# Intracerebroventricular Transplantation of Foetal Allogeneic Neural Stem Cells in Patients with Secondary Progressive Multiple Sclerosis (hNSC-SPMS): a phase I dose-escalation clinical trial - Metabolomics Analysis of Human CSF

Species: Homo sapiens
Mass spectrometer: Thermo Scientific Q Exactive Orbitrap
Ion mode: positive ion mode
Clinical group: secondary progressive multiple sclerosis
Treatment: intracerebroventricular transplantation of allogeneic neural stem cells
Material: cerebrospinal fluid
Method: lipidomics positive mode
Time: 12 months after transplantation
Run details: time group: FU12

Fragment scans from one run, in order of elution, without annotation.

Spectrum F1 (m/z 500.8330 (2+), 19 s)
strong (>30%): 80.9486 104.9928 128.9537 244.9537
medium (5-30%): 220.9096 186.9951 162.9508 196.8657
weak (<5%): 62.9826 347.3817 96.9223 98.9198 92.1556 57.0967 138.4907 255.5685 269.3292 96.4476 68.1273 164.3769 171.9798 60.5465 114.2944 76.2894 74.6850 64.9313 71.3632

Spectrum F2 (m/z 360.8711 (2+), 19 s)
strong (>30%): 80.9486 104.9928
medium (5-30%): 128.9533 186.9952 162.9512
weak (<5%): 220.9094 244.9544 191.0405 122.6280 59.9828 59.6983 116.0744 170.8277 82.6809 63.1242 246.6743 73.7890 51.5293 104.8547 83.9607 62.9827 56.0426 50.0895

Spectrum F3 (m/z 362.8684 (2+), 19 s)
strong (>30%): 80.9486 104.9928 82.9457
medium (5-30%): 128.9538 186.9954 62.9826 164.9481 244.9540
weak (<5%): 162.9510 121.5484 132.6061 131.0988 60.3303 79.9222 62.1347 73.4311 50.5683 61.8048 74.5452 53.4663

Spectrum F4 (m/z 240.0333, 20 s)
strong (>30%): 158.0302
medium (5-30%): 80.9487 82.9456
weak (<5%): 158.0943

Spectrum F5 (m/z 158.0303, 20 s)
strong (>30%): 158.0299
medium (5-30%): 140.1076 65.9566

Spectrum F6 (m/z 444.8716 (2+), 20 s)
strong (>30%): 104.9927 80.9486 82.9456 128.9536 244.9538
medium (5-30%): 186.9954 246.9514 222.9072 220.9102 162.9512
weak (<5%): 164.9482 359.0291 91.0579 244.9780 167.0553 417.8700 225.0432 265.7548 252.9664 140.9031 58.9935 84.6124 142.0895 80.7840 50.3122

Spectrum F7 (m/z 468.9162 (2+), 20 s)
strong (>30%): 104.9928 128.9537 80.9485 186.9954 82.9456 244.9538 246.9507
medium (5-30%): 268.9991 222.9063 164.9482 162.9511
weak (<5%): 62.9827 244.9776 246.9261 92.1616 176.2694 156.5741 61.2663 93.0579 259.8250 66.4701

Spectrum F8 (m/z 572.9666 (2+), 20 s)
strong (>30%): 104.9927 186.9954 244.9539 128.9537 268.9984 80.9486
medium (5-30%): 162.9505 292.9590
weak (<5%): 268.9164 163.0336 292.8766 585.3814 252.6680 63.4674 110.9010 120.0467 55.9663 66.6619

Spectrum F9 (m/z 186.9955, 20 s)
strong (>30%): 104.9927

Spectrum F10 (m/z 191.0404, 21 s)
strong (>30%): 191.0403
medium (5-30%): 173.0298
weak (<5%): 62.9826 167.0554

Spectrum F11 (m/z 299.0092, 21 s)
strong (>30%): 135.0030
weak (<5%): 104.9926 62.9826

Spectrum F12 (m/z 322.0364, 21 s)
strong (>30%): 158.0301
medium (5-30%): 240.0317 104.9927
weak (<5%): 80.9484 299.0608 257.8840 128.9534

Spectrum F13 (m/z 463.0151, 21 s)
strong (>30%): 135.0030
medium (5-30%): 128.9537 299.0625 223.0636 91.0579 104.9927 98.9190 225.0437 186.9939
weak (<5%): 367.2845 125.0116 229.2838 62.9827 118.8396

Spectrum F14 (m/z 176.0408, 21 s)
strong (>30%): 134.0189 176.0406
medium (5-30%): 86.9935 135.0030 158.0302 62.9827
weak (<5%): 117.0742 57.0801

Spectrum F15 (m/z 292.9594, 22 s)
strong (>30%): 128.9536
weak (<5%): 158.0301

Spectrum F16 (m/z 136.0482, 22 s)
strong (>30%): 136.0482
weak (<5%): 116.0175 91.9796 91.0544 68.9461

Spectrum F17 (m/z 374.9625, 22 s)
strong (>30%): 128.9536
weak (<5%): 292.9589

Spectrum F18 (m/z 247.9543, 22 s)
strong (>30%): 82.9455 104.9928 105.9959
medium (5-30%): 225.0435 200.1059 60.0923 80.9490 51.0381

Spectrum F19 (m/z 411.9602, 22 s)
strong (>30%): 104.9927 82.9454 186.9949 105.9963
medium (5-30%): 128.9539 226.8963 202.1699 57.0732

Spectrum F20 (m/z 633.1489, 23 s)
strong (>30%): 128.9534 104.9929 186.9954
medium (5-30%): 246.9520 244.9535 80.9484 268.9990 633.1489 292.9593 82.9455 62.9828 382.2419 115.8657 52.0227 56.9854

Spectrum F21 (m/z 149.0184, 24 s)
strong (>30%): 62.9826
medium (5-30%): 121.0288 84.0595

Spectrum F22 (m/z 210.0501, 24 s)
strong (>30%): 210.0502 168.0552 92.1557 101.7266 68.5888
medium (5-30%): 67.4958 87.5948 58.6137 50.9190

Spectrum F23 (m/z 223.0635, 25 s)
strong (>30%): 223.0635 80.9486 82.9455
medium (5-30%): 104.9927 207.0321 91.0578
weak (<5%): 209.0124 52.0577

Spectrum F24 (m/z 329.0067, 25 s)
strong (>30%): 104.9927 128.9536
medium (5-30%): 247.0037 78.9562 82.9455
weak (<5%): 186.9960 311.1838 164.9473 62.9825 289.7874

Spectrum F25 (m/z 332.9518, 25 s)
strong (>30%): 128.9536
weak (<5%): 250.9489 144.9278 202.9442 121.8306 185.1511 230.9317 113.9191 88.0874 73.0945

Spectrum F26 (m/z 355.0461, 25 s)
strong (>30%): 191.0404 191.0764 91.0580
medium (5-30%): 128.9537 285.0093 231.0317 112.8463 178.8986 345.0939

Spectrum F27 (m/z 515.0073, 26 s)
strong (>30%): 186.9953 104.9927 268.9983
medium (5-30%): 128.9536
weak (<5%): 292.9592

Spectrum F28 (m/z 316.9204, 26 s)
strong (>30%): 128.9536
medium (5-30%): 234.9182 212.9731 54.9677

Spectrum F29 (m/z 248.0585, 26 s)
strong (>30%): 104.9927 225.0427 82.9455
medium (5-30%): 105.9959 227.0234 99.1068

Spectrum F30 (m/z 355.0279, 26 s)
strong (>30%): 191.0399 191.0766 91.0579 285.0100 128.9536
medium (5-30%): 73.0475 172.1576 212.0237

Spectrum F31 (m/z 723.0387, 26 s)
strong (>30%): 268.9976 531.7839 186.9949 62.9827 627.4243 84.9352 122.0232 162.9151 142.1391

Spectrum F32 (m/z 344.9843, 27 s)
strong (>30%): 104.9928
medium (5-30%): 262.9823 62.9825 126.0915 168.0012 227.1973 118.9899 176.1904 134.9311

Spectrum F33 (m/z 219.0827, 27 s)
strong (>30%): 219.0830 159.0504
medium (5-30%): 177.0609 62.9825 78.9565 197.9451 96.9878 95.9528 78.9743

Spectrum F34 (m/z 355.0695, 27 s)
strong (>30%): 191.0766 91.0580 191.0401 285.0101
medium (5-30%): 128.9539 73.0475 355.0735 59.8867

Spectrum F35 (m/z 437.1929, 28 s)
strong (>30%): 437.1933
weak (<5%): 303.1207

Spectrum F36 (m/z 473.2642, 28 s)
strong (>30%): 59.0613

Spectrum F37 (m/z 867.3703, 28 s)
strong (>30%): 453.1672
medium (5-30%): 128.9539 292.9592
weak (<5%): 431.0670 722.6658 436.1757 662.4635 360.2788 70.0829

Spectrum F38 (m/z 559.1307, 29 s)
strong (>30%): 559.1305 226.9878 62.9826
medium (5-30%): 186.9949 104.9925 268.9967 144.9854 202.2267 205.2256 326.7935 338.7265 97.1179 160.1424 63.0043 55.0632

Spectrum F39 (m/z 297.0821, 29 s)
strong (>30%): 283.0293
medium (5-30%): 76.7303 92.8038 98.5420 228.1391 97.8441 122.6531 60.5082 67.6132 60.4298

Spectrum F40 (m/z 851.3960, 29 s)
strong (>30%): 437.1935
weak (<5%): 413.8999 143.3923 197.2596 140.3169 184.3432 152.7368 101.0660 70.4992

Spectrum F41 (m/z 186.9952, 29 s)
strong (>30%): 104.9927

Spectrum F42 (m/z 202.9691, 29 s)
strong (>30%): 119.0192 137.0296 62.9826
medium (5-30%): 161.0661 179.0766 120.9665 102.0912 179.0505 112.0204 67.9708

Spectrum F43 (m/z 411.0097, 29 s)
strong (>30%): 104.9928 247.0033
medium (5-30%): 186.9948 128.9534 71.9648 387.1048 87.0135 243.9349 74.9615 65.0024

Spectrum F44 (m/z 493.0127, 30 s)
strong (>30%): 104.9927 247.0040 186.9953
medium (5-30%): 329.0064 128.9538 82.9458 115.9158 65.0283 69.0870

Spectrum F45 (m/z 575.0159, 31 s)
strong (>30%): 104.9929 247.0047 329.0070 186.9961
medium (5-30%): 165.9642 107.9838 138.1113 139.0734 143.8913 63.9095

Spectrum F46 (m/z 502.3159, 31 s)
strong (>30%): 88.1127
medium (5-30%): 467.2466 441.7936 119.0993

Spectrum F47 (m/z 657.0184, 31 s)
strong (>30%): 247.0038 104.9928 186.9955 329.0067 269.0000 208.0129 468.3141
medium (5-30%): 68.9831

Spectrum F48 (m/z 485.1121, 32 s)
strong (>30%): 485.1113
medium (5-30%): 132.1279 158.9029 73.0947 63.0628

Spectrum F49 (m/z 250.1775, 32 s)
strong (>30%): 250.1786 93.2850 212.7866 55.2973
medium (5-30%): 50.5880 52.9586

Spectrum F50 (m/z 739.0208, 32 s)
strong (>30%): 247.0042 104.9925 339.0174 329.0075 588.2937 186.9948 588.6958 223.8358 128.9524 62.9496 75.9148 55.0198

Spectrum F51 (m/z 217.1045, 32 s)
strong (>30%): 217.1050
medium (5-30%): 114.1114 204.1301 80.0604
